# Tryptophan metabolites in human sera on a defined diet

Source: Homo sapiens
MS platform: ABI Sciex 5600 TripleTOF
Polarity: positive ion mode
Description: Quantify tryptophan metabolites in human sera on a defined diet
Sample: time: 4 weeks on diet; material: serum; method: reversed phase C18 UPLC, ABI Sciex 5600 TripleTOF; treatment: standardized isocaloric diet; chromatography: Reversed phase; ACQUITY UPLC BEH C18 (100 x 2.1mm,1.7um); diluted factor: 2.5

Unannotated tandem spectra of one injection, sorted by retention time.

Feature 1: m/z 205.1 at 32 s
55.9;100, 56.9;25, 72.9;57, 96.9;66, 103.0;45

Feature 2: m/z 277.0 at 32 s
61.0;12, 63.0;100, 77.0;25, 89.0;16, 91.0;55, 105.0;7, 119.0;40, 127.8;10, 129.8;12, 133.0;19

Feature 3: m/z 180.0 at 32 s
55.9;100

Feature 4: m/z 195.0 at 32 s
55.9;44, 72.9;100

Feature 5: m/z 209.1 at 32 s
55.9;5, 70.0;5, 71.9;12, 72.9;18, 78.9;12, 132.8;100, 149.8;37, 150.8;8, 177.8;15

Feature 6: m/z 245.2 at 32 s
55.9;100

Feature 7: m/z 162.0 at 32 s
55.9;29, 57.9;67, 57.9;62, 58.9;30, 72.9;22, 74.9;67, 84.9;6, 85.9;6, 98.9;100, 126.9;22

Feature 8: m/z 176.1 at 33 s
55.9;100, 56.9;3, 70.9;7, 72.9;30, 77.0;23, 116.9;5, 117.9;14, 148.0;22, 157.9;22, 176.0;6

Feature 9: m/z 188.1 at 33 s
55.9;48, 56.9;65, 60.9;17, 93.0;62, 98.9;64, 106.0;100, 188.0;89

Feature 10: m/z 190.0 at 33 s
71.9;100, 72.9;22

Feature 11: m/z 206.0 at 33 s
55.9;100, 72.9;57

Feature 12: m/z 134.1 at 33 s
57.9;100, 74.9;28
